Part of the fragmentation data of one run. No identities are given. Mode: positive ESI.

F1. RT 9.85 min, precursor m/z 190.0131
"mz","int"
"87.975","275"
"104.007","1000"
"105.065","93"
"131.029","96"
"134.072","89"
"145.056","112"
"147.016","160"
"147.056","208"
"151.096","112"
"159.093","86"
"172.084","211"
"172.108","86"
"174.091","80"
"188.109","93"

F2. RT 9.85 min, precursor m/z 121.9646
"mz","int"
"81.046","681"
"81.068","447"
"81.115","766"
"95.060","553"
"121.965","1000"

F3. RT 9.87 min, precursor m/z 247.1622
"mz","int"
"80.945","52"
"107.063","26"
"124.086","1000"
"125.089","79"
"136.082","28"
"147.014","27"
"163.096","31"
"165.113","38"
"189.109","68"
"190.022","57"
"190.116","27"
"206.141","115"
"208.126","28"
"247.163","103"

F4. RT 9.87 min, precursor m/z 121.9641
"mz","int"
"80.048","229"
"121.965","1000"

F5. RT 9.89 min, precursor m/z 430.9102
"mz","int"
"132.984","62"
"140.061","54"
"158.965","127"
"176.972","62"
"226.951","1000"
"229.862","59"
"232.955","85"
"233.029","57"
"292.304","57"
"305.999","59"
"343.222","59"
"428.306","67"
"429.284","300"
"429.320","150"

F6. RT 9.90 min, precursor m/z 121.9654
"mz","int"
"82.064","333"
"121.963","1000"

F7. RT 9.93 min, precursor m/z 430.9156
"mz","int"
"90.973","155"
"122.939","81"
"158.897","118"
"158.962","165"
"225.881","71"
"226.951","1000"
"267.143","115"
"316.962","75"
"352.141","81"
"362.928","177"
"371.152","78"
"428.325","255"
"429.292","236"
"429.340","115"

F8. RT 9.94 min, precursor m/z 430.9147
"mz","int"
"90.974","242"
"104.007","70"
"126.971","91"
"158.965","223"
"178.122","70"
"184.008","78"
"226.951","1000"
"258.005","86"
"288.991","70"
"292.972","67"
"428.195","67"
"428.309","223"
"429.276","220"
"429.319","280"

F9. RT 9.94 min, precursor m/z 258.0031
"mz","int"
"90.975","1000"
"104.010","271"
"108.987","106"
"147.019","126"
"148.016","74"
"155.963","71"
"160.100","123"
"172.981","65"
"190.017","168"
"190.896","68"
"213.119","71"
"218.137","84"
"239.153","71"
"256.300","71"

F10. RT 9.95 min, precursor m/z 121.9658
"mz","int"
"81.042","97"
"121.964","1000"

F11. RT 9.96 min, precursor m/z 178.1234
"mz","int"
"119.048","183"
"122.084","38"
"123.075","35"
"125.067","34"
"135.033","22"
"135.094","28"
"137.106","27"
"149.087","63"
"160.035","24"
"160.058","36"
"160.088","32"
"178.124","1000"

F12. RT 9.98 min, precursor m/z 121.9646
"mz","int"
"82.063","114"
"95.056","105"
"121.965","1000"

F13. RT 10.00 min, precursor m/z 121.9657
"mz","int"
"98.954","197"
"121.967","1000"

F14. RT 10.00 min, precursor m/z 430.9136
"mz","int"
"80.945","87"
"90.977","163"
"107.058","73"
"119.091","81"
"125.095","78"
"140.071","93"
"158.962","241"
"171.983","81"
"226.951","1000"
"229.001","90"
"303.008","84"
"428.300","276"
"429.284","328"
"429.312","238"

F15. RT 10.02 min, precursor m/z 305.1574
"mz","int"
"90.973","47"
"91.054","70"
"108.089","54"
"110.060","37"
"147.005","62"
"150.064","44"
"151.013","39"
"168.031","39"
"170.029","62"
"190.019","60"
"212.238","93"
"213.239","74"
"236.997","53"
"305.158","1000"

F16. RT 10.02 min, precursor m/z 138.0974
"mz","int"
"80.981","97"
"83.060","94"
"123.080","78"
"138.101","1000"

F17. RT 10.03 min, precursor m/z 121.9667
"mz","int"
"121.074","367"
"121.943","267"
"121.968","1000"
"122.070","444"
"122.095","589"

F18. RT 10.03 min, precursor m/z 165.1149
"mz","int"
"83.059","117"
"84.044","47"
"96.041","49"
"122.071","44"
"124.086","1000"
"125.081","99"
"136.105","47"
"147.083","37"
"148.087","193"
"149.084","45"
"165.112","596"

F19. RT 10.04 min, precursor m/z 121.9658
"mz","int"
"121.074","355"
"121.966","1000"
"122.073","180"
"122.097","809"

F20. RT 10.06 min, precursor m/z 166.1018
"mz","int"
"82.046","21"
"82.068","30"
"83.062","24"
"107.058","36"
"121.100","27"
"124.087","1000"
"125.084","70"
"138.101","31"
"148.085","94"
"149.072","21"
"150.065","21"

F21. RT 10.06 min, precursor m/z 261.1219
"mz","int"
"90.975","1000"
"93.063","132"
"126.024","422"
"159.083","174"
"161.096","174"
"167.083","165"
"172.111","231"
"179.116","306"
"189.118","207"
"206.108","132"
"215.134","174"
"244.123","207"
"259.123","223"
"259.187","231"

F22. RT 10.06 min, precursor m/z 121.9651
"mz","int"
"82.061","85"
"121.966","1000"

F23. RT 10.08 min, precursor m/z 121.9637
"mz","int"
"121.057","132"
"121.965","1000"
"122.073","189"

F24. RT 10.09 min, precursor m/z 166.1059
"mz","int"
"81.041","26"
"83.057","24"
"84.049","44"
"107.068","25"
"110.065","21"
"111.084","22"
"121.028","20"
"124.086","1000"
"125.075","121"
"148.088","86"
"149.091","25"

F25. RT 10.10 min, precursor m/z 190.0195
"mz","int"
"87.976","353"
"104.007","1000"
"105.913","58"
"108.907","172"
"122.019","136"
"123.008","97"
"144.076","65"
"147.012","159"
"158.093","84"
"161.115","84"
"163.121","74"
"164.923","65"
"166.986","78"
"186.839","55"

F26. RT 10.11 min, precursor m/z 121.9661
"mz","int"
"81.055","215"
"82.050","262"
"121.965","1000"

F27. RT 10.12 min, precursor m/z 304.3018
"mz","int"
"87.982","88"
"151.007","118"
"155.964","109"
"158.948","88"
"168.036","171"
"170.021","135"
"190.016","232"
"191.020","103"
"212.234","341"
"233.118","106"
"256.234","106"
"259.011","97"
"302.183","121"
"304.302","1000"

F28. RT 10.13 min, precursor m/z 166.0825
"mz","int"
"83.059","55"
"84.044","31"
"85.039","36"
"108.046","24"
"124.087","1000"
"125.074","123"
"148.085","58"

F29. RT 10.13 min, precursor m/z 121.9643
"mz","int"
"121.965","1000"
"122.069","144"
"122.096","784"

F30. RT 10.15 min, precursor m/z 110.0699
"mz","int"
"109.075","516"
"110.071","1000"

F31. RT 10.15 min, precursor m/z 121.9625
"mz","int"
"83.059","129"
"106.065","129"
"121.965","1000"

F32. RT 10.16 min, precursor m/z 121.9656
"mz","int"
"121.075","85"
"121.966","1000"
"122.068","373"
"122.096","603"

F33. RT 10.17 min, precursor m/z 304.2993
"mz","int"
"101.069","54"
"104.006","106"
"113.065","83"
"137.004","47"
"151.010","88"
"155.962","47"
"168.037","113"
"169.041","63"
"190.018","133"
"199.017","70"
"212.239","208"
"213.073","61"
"237.002","52"
"304.303","1000"

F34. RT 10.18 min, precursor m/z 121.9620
"mz","int"
"82.065","193"
"95.059","246"
"103.956","167"
"121.965","1000"

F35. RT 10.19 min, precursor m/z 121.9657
"mz","int"
"107.059","121"
"121.966","1000"

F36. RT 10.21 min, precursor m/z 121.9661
"mz","int"
"95.061","56"
"121.965","1000"

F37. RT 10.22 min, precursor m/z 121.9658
"mz","int"
"77.899","54"
"82.062","68"
"106.064","85"
"121.966","1000"

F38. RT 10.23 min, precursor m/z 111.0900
"mz","int"
"83.034","56"
"111.090","1000"

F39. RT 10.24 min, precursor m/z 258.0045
"mz","int"
"90.976","1000"
"104.009","307"
"116.050","69"
"147.014","119"
"155.961","83"
"176.121","69"
"186.081","50"
"188.979","83"
"190.020","227"
"191.027","47"
"200.033","78"
"211.013","89"
"215.086","55"
"256.262","136"

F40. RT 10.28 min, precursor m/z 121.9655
"mz","int"
"83.060","98"
"105.069","122"
"121.966","1000"

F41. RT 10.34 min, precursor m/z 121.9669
"mz","int"
"80.047","97"
"121.965","1000"

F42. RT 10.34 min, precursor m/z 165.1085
"mz","int"
"80.945","41"
"82.064","33"
"84.029","47"
"84.044","67"
"97.073","61"
"106.039","37"
"123.066","53"
"124.087","1000"
"125.079","104"
"148.083","110"
"149.089","63"
"165.111","727"

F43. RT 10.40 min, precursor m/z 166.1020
"mz","int"
"81.042","40"
"83.058","52"
"84.045","25"
"105.044","31"
"124.061","36"
"124.088","1000"
"125.084","144"
"135.099","37"
"148.086","169"
"149.064","52"
"149.092","27"
"150.064","21"
"151.047","28"

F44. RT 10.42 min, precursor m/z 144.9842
"mz","int"
"85.041","37"
"121.966","1000"
"131.960","175"
"144.982","223"

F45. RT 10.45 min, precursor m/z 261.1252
"mz","int"
"90.973","1000"
"138.104","315"
"148.015","389"
"190.911","592"
"192.993","463"
"204.058","333"
"220.092","370"

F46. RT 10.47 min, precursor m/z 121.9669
"mz","int"
"83.059","252"
"99.861","252"
"121.964","1000"

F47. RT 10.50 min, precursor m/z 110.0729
"mz","int"
"84.053","47"
"110.071","1000"

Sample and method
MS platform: maXis
Study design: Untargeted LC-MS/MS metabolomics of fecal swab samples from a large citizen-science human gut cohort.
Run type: blank
Title: AmericanGut3K dataset
Repository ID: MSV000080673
